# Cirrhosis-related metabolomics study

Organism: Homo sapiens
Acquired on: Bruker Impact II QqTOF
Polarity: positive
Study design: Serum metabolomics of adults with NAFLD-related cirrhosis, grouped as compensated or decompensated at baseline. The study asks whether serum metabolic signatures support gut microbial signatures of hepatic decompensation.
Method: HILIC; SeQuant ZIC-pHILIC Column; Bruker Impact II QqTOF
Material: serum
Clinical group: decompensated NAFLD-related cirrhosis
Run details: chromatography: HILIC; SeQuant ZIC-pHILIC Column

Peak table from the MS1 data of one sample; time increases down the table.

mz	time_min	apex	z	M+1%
301.086	17.24	1.6e3	-	-
502.999	17.29	1.1e3	-	-
736.056	17.29	7.2e2	-	-
921.023	17.35	1.1e3	-	-
998.021	17.35	6.3e2	-	-
490.959	17.35	4.9e2	-	-
755.010	17.40	2.2e3	-	-
419.992	17.40	2.0e3	-	-
927.030	17.40	1.7e3	-	-
706.504	17.40	1.0e3	-	-
970.352	17.40	8.5e2	-	-
970.683	17.40	6.8e2	-	-
980.692	17.40	5.0e2	-	-
268.976	17.45	2.3e3	-	-
960.019	17.45	1.8e3	-	-
898.022	17.45	1.8e3	-	-
979.692	17.45	1.7e3	3	111
975.020	17.45	1.7e3	-	-
893.352	17.45	1.6e3	-	-
870.688	17.45	1.6e3	3	92
815.684	17.45	1.5e3	-	-
865.683	17.45	1.4e3	3	89
911.509	17.45	1.3e3	-	-
975.695	17.45	9.6e2	-	-
915.682	17.45	7.5e2	3	104
514.894	17.45	7.5e2	-	-
788.345	17.45	6.7e2	3	79
556.508	17.45	6.5e2	-	-
888.681	17.45	6.4e2	-	-
549.002	17.45	5.8e2	-	-
625.985	17.45	5.8e2	-	-
872.000	17.45	5.7e2	-	-
968.025	17.45	4.4e2	-	-
925.359	17.50	2.2e3	-	-
186.977	17.50	2.1e3	-	-
952.010	17.50	2.1e3	1	76
843.356	17.50	1.5e3	-	-
1001.013	17.50	1.4e3	-	-
838.348	17.50	1.2e3	3	83
269.122	17.50	1.1e3	-	-
283.015	17.50	1.0e3	-	-
269.206	17.50	7.9e2	-	-
796.515	17.50	7.2e2	-	-
846.018	17.50	7.0e2	-	-
201.010	17.50	6.5e2	-	-
611.023	17.50	6.0e2	-	-
447.020	17.50	5.7e2	-	-
843.232	17.50	4.1e2	-	-
943.685	17.50	4.0e2	-	-
590.004	17.55	2.5e3	2	36
870.353	17.55	2.4e3	1	21
897.691	17.55	2.3e3	-	-
556.010	17.55	2.2e3	2	41
952.692	17.55	2.0e3	-	-
920.355	17.55	1.7e3	3	85
1002.361	17.55	1.4e3	3	91
975.358	17.55	1.4e3	-	-
952.509	17.55	1.1e3	2	140
898.359	17.55	1.1e3	-	-
816.020	17.55	1.1e3	-	-
943.015	17.55	8.9e2	-	-
843.692	17.55	8.3e2	-	-
515.176	17.55	8.1e2	-	-
529.022	17.55	7.9e2	-	-
893.692	17.55	7.9e2	-	-
83.047	17.55	7.7e2	-	-
761.218	17.55	5.4e2	-	-
515.313	17.55	5.4e2	-	-
474.008	17.55	4.7e2	-	-
678.898	17.55	4.1e2	-	-
893.019	17.60	1.8e3	1	25
205.006	17.60	1.6e3	-	-
721.515	17.60	1.4e3	-	-
925.694	17.60	1.2e3	-	-
244.954	17.60	7.4e2	-	-
861.008	17.60	7.0e2	-	-
943.353	17.60	6.7e2	-	-
816.350	17.60	6.6e2	-	-
921.355	17.60	4.8e2	-	-
971.016	17.60	4.6e2	-	-
255.986	17.65	2.5e3	-	-
947.683	17.65	1.7e3	3	91
502.995	17.65	1.4e3	-	-
600.020	17.65	1.3e3	-	-
878.505	17.65	6.8e2	-	-
146.019	17.65	6.6e2	-	-
889.018	17.65	5.4e2	-	-
993.512	17.70	1.2e3	-	-
1003.028	17.70	1.0e3	-	-
165.012	17.70	8.2e2	-	-
228.983	17.70	7.3e2	-	-
783.683	17.70	6.5e2	-	-
755.518	17.70	5.8e2	-	-
611.028	17.70	5.3e2	-	-
119.008	17.70	5.3e2	-	-
557.000	17.70	4.7e2	-	-
998.348	17.70	4.6e2	-	-
747.504	17.75	1.4e3	-	-
811.011	17.75	1.1e3	-	-
256.987	17.75	9.2e2	-	-
888.344	17.75	8.8e2	-	-
590.997	17.75	7.4e2	-	-
997.686	17.75	6.2e2	-	-
829.511	17.80	2.0e3	-	-
584.996	17.80	1.1e3	-	-
698.995	17.80	8.3e2	-	-
163.033	17.80	7.7e2	-	-
821.994	17.80	7.4e2	-	-
543.983	17.80	7.2e2	-	-
948.354	17.80	6.8e2	-	-
146.019	17.80	6.6e2	-	-
945.004	17.80	5.8e2	-	-
888.670	17.80	5.6e2	-	-
104.979	17.85	1.9e3	-	-
904.000	17.85	9.5e2	-	-
851.010	17.90	2.1e3	-	-
885.002	17.90	2.0e3	-	-
878.000	17.90	1.4e3	-	-
780.993	17.90	9.7e2	-	-
344.984	17.90	5.5e2	-	-
128.953	17.90	5.2e2	-	-
706.984	17.90	4.8e2	-	-
728.002	17.94	2.4e3	2	52
645.998	17.94	2.4e3	-	-
720.999	17.94	2.3e3	-	-
810.005	17.94	2.2e3	-	-
817.990	17.94	1.4e3	-	-
762.500	17.94	1.3e3	-	-
851.504	17.94	8.7e2	-	-
639.494	17.94	6.8e2	-	-
940.994	17.99	2.3e3	1	43
851.982	17.99	1.3e3	-	-
830.964	17.99	1.1e3	-	-
262.981	17.99	4.3e2	-	-
926.980	18.04	1.8e3	1	27
728.986	18.04	1.4e3	-	-
646.977	18.04	1.1e3	-	-
900.971	18.04	1.1e3	-	-
736.969	18.04	1.1e3	-	-
893.975	18.04	8.0e2	-	-
654.972	18.04	7.8e2	-	-
661.971	18.04	6.5e2	-	-
812.952	18.04	4.8e2	-	-
874.964	18.09	2.2e3	1	38
942.958	18.09	1.2e3	-	-
748.955	18.09	1.2e3	-	-
912.962	18.09	7.8e2	-	-
188.953	18.14	2.0e3	-	-
860.952	18.14	1.9e3	-	-
876.932	18.14	1.3e3	-	-
436.961	18.14	7.2e2	-	-
827.938	18.14	6.5e2	-	-
808.937	18.19	1.8e3	-	-
502.950	18.19	1.7e3	-	-
666.957	18.19	1.3e3	-	-
106.951	18.19	1.3e3	-	-
584.951	18.19	1.2e3	-	-
846.935	18.19	9.1e2	-	-
712.923	18.24	2.4e3	1	21
794.922	18.24	1.8e3	-	-
682.932	18.24	1.6e3	-	-
352.960	18.24	1.5e3	-	-
742.909	18.24	1.2e3	-	-
764.933	18.24	1.2e3	-	-
824.907	18.24	7.7e2	-	-
892.916	18.24	5.2e2	-	-
272.955	18.24	4.9e2	-	-
660.906	18.29	1.7e3	-	-
728.898	18.29	1.6e3	-	-
600.926	18.29	1.5e3	-	-
420.947	18.29	1.1e3	-	-
632.912	18.29	9.1e2	-	-
383.951	18.29	8.7e2	-	-
580.901	18.29	8.2e2	-	-
662.906	18.29	6.8e2	-	-
578.903	18.34	2.0e3	-	-
534.897	18.34	1.9e3	-	-
496.901	18.34	1.9e3	-	-
518.924	18.34	1.8e3	-	-
646.890	18.34	1.6e3	-	-
368.934	18.34	1.5e3	-	-
318.918	18.34	1.4e3	-	-
616.902	18.34	1.3e3	-	-
698.902	18.34	1.2e3	-	-
288.929	18.34	9.7e2	-	-
468.908	18.34	7.7e2	-	-
504.907	18.34	6.1e2	-	-
302.904	18.38	2.3e3	-	-
564.886	18.38	2.1e3	-	-
714.876	18.38	1.1e3	-	-
632.875	18.38	1.1e3	-	-
236.915	18.38	9.2e2	-	-
400.922	18.38	8.4e2	-	-
662.869	18.38	7.8e2	-	-
594.882	18.38	6.2e2	-	-
498.896	18.38	6.1e2	-	-
564.890	18.43	1.7e3	-	-
414.897	18.43	8.9e2	-	-
566.886	18.43	8.8e2	-	-
332.894	18.43	8.6e2	-	-
520.881	18.43	6.3e2	-	-
744.864	18.43	5.6e2	-	-
204.927	18.45	2.2e3	-	-
482.885	18.45	1.4e3	-	-
436.922	18.45	1.2e3	-	-
400.882	18.45	6.3e2	-	-
536.895	18.45	5.6e2	-	-
512.871	18.45	5.6e2	-	-
550.871	18.49	1.4e3	-	-
272.914	18.49	8.9e2	-	-
220.901	18.49	1.1e3	-	-
648.853	18.49	5.0e2	-	-
384.908	18.50	1.1e3	-	-
468.869	18.50	7.6e2	-	-
304.902	18.50	6.9e2	-	-
484.885	18.50	5.4e2	-	-
566.850	18.50	5.0e2	-	-
140.937	18.50	3.8e2	-	-
452.895	18.50	9.4e2	-	-
400.880	18.50	8.4e2	-	-
124.922	18.53	1.3e3	-	-
318.879	18.53	8.3e2	-	-
618.857	18.55	3.9e2	-	-
288.888	18.56	7.5e2	-	-
288.891	18.60	7.2e2	-	-
158.995	18.60	4.1e2	-	-
175.119	18.67	4.0e2	-	-
73.065	18.69	5.4e2	-	-
157.016	18.72	6.9e2	-	-
173.984	18.83	6.4e2	-	-
311.203	18.84	4.9e2	-	-
175.027	18.87	4.7e2	-	-
246.208	18.90	1.0e3	-	-
311.199	18.94	6.4e2	-	-
277.012	18.99	4.9e2	-	-
114.068	19.00	6.5e2	-	-
73.065	19.00	5.1e2	-	-
217.037	19.00	3.9e2	-	-
158.996	19.00	5.7e2	-	-
173.984	19.06	6.2e2	-	-
246.206	19.07	9.3e2	-	-
158.996	19.09	4.0e2	-	-
315.231	19.10	5.1e2	-	-
116.986	19.14	4.2e2	-	-
73.065	19.15	5.8e2	-	-
173.984	19.19	6.9e2	-	-
116.070	19.28	4.0e2	-	-
73.065	19.31	4.8e2	-	-
246.206	19.37	8.2e2	-	-
173.985	19.40	8.2e2	-	-
329.211	19.41	5.2e2	-	-
116.986	19.42	4.3e2	-	-
305.967	19.50	5.6e2	-	-
186.996	19.50	5.1e2	-	-
156.041	19.50	4.6e2	-	-
158.995	19.51	5.6e2	-	-
217.037	19.51	5.4e2	-	-
315.232	19.52	7.0e2	-	-
329.210	19.52	4.0e2	-	-
277.013	19.55	5.7e2	-	-
163.018	19.66	4.2e2	-	-
173.985	19.66	6.9e2	-	-
158.996	19.66	6.3e2	-	-
305.967	19.67	5.2e2	-	-
175.027	19.72	6.5e2	-	-
73.064	19.72	5.6e2	-	-
140.068	19.76	9.0e2	-	-
125.070	19.76	4.1e2	-	-
217.037	19.78	4.9e2	-	-
82.027	19.79	1.1e3	-	-
157.016	19.79	9.6e2	-	-
311.200	19.79	9.4e2	-	-
173.985	19.80	6.8e2	-	-
277.014	19.81	7.4e2	-	-
125.071	19.83	5.2e2	-	-
724.880	19.83	4.7e2	-	-
132.101	19.84	4.1e2	-	-
177.007	19.88	5.3e2	-	-
246.205	19.90	7.8e2	-	-
315.231	20.00	7.7e2	-	-
277.014	20.00	5.5e2	-	-
163.018	20.00	5.3e2	-	-
158.996	20.01	6.4e2	-	-
173.984	20.03	5.8e2	-	-
305.966	20.04	5.2e2	-	-
277.011	20.05	6.2e2	-	-
246.203	20.07	5.8e2	-	-
315.231	20.09	7.0e2	-	-
125.070	20.09	4.8e2	-	-
132.101	20.10	4.7e2	-	-
277.014	20.11	5.3e2	-	-
217.037	20.12	6.3e2	-	-
163.018	20.12	4.1e2	-	-
177.007	20.13	5.2e2	-	-
158.996	20.14	6.3e2	-	-
143.054	20.15	3.9e2	-	-
246.206	20.19	8.2e2	-	-
173.985	20.19	6.0e2	-	-
172.987	20.19	4.9e2	-	-
125.071	20.26	5.9e2	-	-
277.012	20.27	8.2e2	-	-
175.027	20.29	7.8e2	-	-
315.231	20.30	6.5e2	-	-
177.008	20.31	4.7e2	-	-
305.969	20.33	5.8e2	-	-
73.065	20.33	6.4e2	-	-
311.200	20.34	7.0e2	-	-
163.019	20.36	4.0e2	-	-
329.211	20.36	5.5e2	-	-
128.070	20.37	4.8e2	-	-
116.986	20.37	5.1e2	-	-
277.013	20.41	6.0e2	-	-
305.967	20.43	7.2e2	-	-
125.071	20.43	6.1e2	-	-
177.006	20.45	5.1e2	-	-
173.984	20.48	6.8e2	-	-
217.038	20.48	6.8e2	-	-
73.065	20.48	5.0e2	-	-
277.013	20.49	4.8e2	-	-
116.986	20.50	5.3e2	-	-
329.211	20.52	4.4e2	-	-
132.101	20.52	3.8e2	-	-
311.199	20.54	9.1e2	-	-
305.965	20.55	6.2e2	-	-
140.068	20.56	7.6e2	-	-
155.974	20.57	1.3e3	-	-
73.064	20.57	5.8e2	-	-
177.006	20.58	5.7e2	-	-
329.210	20.59	5.8e2	-	-
158.996	20.60	7.2e2	-	-
246.205	20.60	6.3e2	-	-
311.203	20.61	5.5e2	-	-
305.967	20.62	5.8e2	-	-
217.035	20.69	5.0e2	-	-
329.212	20.70	4.2e2	-	-
163.017	20.71	6.5e2	-	-
217.039	20.71	5.0e2	-	-
177.006	20.72	4.7e2	-	-
311.200	20.72	8.4e2	-	-
73.064	20.74	5.0e2	-	-
125.071	20.77	6.3e2	-	-
82.026	20.78	9.2e2	-	-
315.234	20.83	6.8e2	-	-
158.996	20.83	5.5e2	-	-
305.966	20.84	7.8e2	-	-
73.065	20.85	5.4e2	-	-
116.986	20.85	4.6e2	-	-
125.071	20.88	5.5e2	-	-
173.984	20.89	7.0e2	-	-
315.233	20.90	7.3e2	-	-
175.027	20.91	9.2e2	-	-
116.071	20.92	4.9e2	-	-
217.037	20.95	6.1e2	-	-
305.967	20.96	8.0e2	-	-
158.996	20.98	6.3e2	-	-
140.068	21.02	5.3e2	-	-
158.996	21.03	6.2e2	-	-
246.206	21.07	6.8e2	-	-
177.006	21.08	7.4e2	-	-
277.013	21.11	4.8e2	-	-
175.026	21.12	6.7e2	-	-
140.068	21.13	5.1e2	-	-
217.038	21.14	9.6e2	-	-
125.070	21.16	5.5e2	-	-
82.026	21.18	8.2e2	-	-
158.996	21.20	6.2e2	-	-
315.235	21.22	6.4e2	-	-
163.018	21.22	6.9e2	-	-
329.211	21.22	5.3e2	-	-
125.070	21.23	6.3e2	-	-
173.984	21.23	6.2e2	-	-
217.039	21.27	5.9e2	-	-
116.986	21.28	7.0e2	-	-
82.026	21.33	5.5e2	-	-
277.013	21.33	4.4e2	-	-
235.049	21.33	4.2e2	-	-
329.211	21.35	4.6e2	-	-
177.006	21.38	5.2e2	-	-
116.986	21.38	5.5e2	-	-
128.071	21.39	4.7e2	-	-
163.018	21.41	7.4e2	-	-
246.205	21.47	8.3e2	-	-
128.070	21.48	4.2e2	-	-
217.038	21.48	6.2e2	-	-
158.996	21.50	6.6e2	-	-
173.984	21.50	4.8e2	-	-
132.101	21.50	6.5e2	-	-
311.200	21.53	9.9e2	-	-
329.213	21.54	7.9e2	-	-
82.026	21.55	7.7e2	-	-
73.065	21.58	4.7e2	-	-
143.054	21.62	6.0e2	-	-
114.066	21.64	1.3e3	-	-
177.006	21.66	5.2e2	-	-
217.037	21.69	6.2e2	-	-
116.986	21.70	5.2e2	-	-
175.027	21.70	7.5e2	-	-
157.016	21.76	1.1e3	-	-
73.065	21.76	5.6e2	-	-
246.205	21.77	6.7e2	-	-
